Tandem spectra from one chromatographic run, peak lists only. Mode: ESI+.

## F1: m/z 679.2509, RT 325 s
'337.1052' '56', '338.1059' '12',
'365.1353' '100', '366.1382' '29',
'367.1457' '5'

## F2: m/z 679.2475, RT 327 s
'337.1043' '52', '338.1115' '11',
'339.1128' '2', '365.1361' '100',
'366.1394' '18', '367.1399' '3'

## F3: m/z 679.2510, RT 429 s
'337.1050' '56', '338.1052' '13',
'365.0825' '5', '365.1365' '100',
'366.1372' '23', '367.1418' '4',
'677.4183' '4'

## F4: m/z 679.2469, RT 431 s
'337.1040' '47', '338.1060' '12',
'365.1367' '100', '366.1379' '32'

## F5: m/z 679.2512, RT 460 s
'337.1037' '55', '338.1055' '9',
'365.1369' '100', '366.1355' '23',
'367.1359' '4'

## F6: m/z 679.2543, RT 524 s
'337.1045' '39', '338.1063' '6',
'365.1358' '100', '366.1414' '29',
'367.1443' '3'

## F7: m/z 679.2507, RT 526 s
'337.1058' '47', '338.1094' '17',
'365.1355' '100', '366.1382' '24',
'367.1363' '3', '677.4095' '3'

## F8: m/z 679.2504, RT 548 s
'337.1029' '49', '338.1097' '10',
'364.3608' '4', '365.1355' '100',
'366.0948' '3', '366.1413' '21',
'367.1455' '4', '381.3833' '22',
'382.3859' '4', '645.6285' '27',
'646.6313' '8', '663.6467' '5',
'677.3671' '3', '677.4228' '4'

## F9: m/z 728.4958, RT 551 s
'563.3762' '6', '725.4973' '73',
'725.8298' '92', '726.1675' '56',
'726.5012' '41', '726.8414' '15',
'728.4986' '100'

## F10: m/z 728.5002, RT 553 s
'337.1081' '9', '365.1372' '5',
'447.2936' '7', '679.4714' '7',
'725.4978' '72', '725.8275' '77',
'726.1682' '60', '726.4942' '31',
'726.8335' '12', '728.4977' '100'

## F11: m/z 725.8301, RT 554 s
'337.1021' '19', '447.2900' '9',
'505.3335' '7', '725.8293' '100'

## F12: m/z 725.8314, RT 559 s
'117.0851' '8', '175.1298' '8',
'337.1023' '10', '725.8317' '100'

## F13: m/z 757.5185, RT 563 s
'755.4524' '4', '757.5168' '100'

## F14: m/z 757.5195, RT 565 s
'756.4449' '4', '756.5073' '6',
'757.0111' '10', '757.5168' '100'

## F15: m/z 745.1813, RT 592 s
'744.1584' '5', '744.8467' '72',
'745.1796' '100', '745.5135' '67'

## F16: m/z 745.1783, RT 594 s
'409.2627' '4', '429.2830' '5',
'496.3394' '4', '563.3732' '4',
'737.5089' '4', '745.1785' '100'

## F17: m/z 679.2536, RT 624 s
'288.8802' '6', '290.8704' '5',
'337.1039' '65', '338.1099' '14',
'365.1358' '100', '366.1365' '23',
'367.1415' '5', '677.4164' '14'

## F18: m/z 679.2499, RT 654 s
'288.8811' '8', '289.8845' '4',
'290.8673' '6', '337.1038' '62',
'338.1013' '5', '339.1157' '5',
'365.1369' '100', '366.1383' '27',
'367.1422' '4', '677.4006' '11'

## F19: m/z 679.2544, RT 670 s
'270.8711' '6', '288.8786' '9',
'290.8792' '4', '337.1065' '34',
'338.1062' '10', '365.1353' '100',
'366.1404' '12', '677.4061' '14'

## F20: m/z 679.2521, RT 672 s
'288.8751' '5', '290.8769' '4',
'337.1052' '46', '338.1111' '10',
'365.1358' '100', '366.1390' '21',
'367.1429' '6', '677.4150' '10'

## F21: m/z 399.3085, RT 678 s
'115.9651' '9', '116.9728' '11',
'117.9620' '7', '247.9277' '7',
'352.6749' '9', '399.3079' '100'

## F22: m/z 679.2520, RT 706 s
'115.9652' '5', '337.1051' '55',
'338.1068' '16', '365.1350' '100',
'366.1365' '29', '677.4077' '12'

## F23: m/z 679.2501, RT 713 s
'337.1050' '47', '338.1092' '12',
'365.1353' '100', '366.1356' '18',
'677.4130' '9'

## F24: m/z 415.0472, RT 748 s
'105.0330' '34', '149.0591' '100',
'150.0616' '11', '150.9843' '15',
'151.9808' '3', '168.9926' '4',
'176.9992' '4', '194.9746' '3',
'195.0119' '7', '204.9662' '2',
'210.9217' '2', '212.9832' '21',
'220.9887' '4', '230.9948' '6',
'238.9987' '24', '240.0030' '4',
'257.0121' '2', '265.0162' '5',
'283.0240' '30', '284.0255' '4',
'336.8017' '3', '343.0207' '3',
'415.0463' '4'

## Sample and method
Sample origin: Homo sapiens
Mass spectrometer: maXis
Preparation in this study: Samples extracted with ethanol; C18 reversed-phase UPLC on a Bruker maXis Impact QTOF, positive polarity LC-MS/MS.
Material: skin swab
Method: C18 RP-UPLC maXis Impact positive mode
Clinical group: healthy late preterm infant
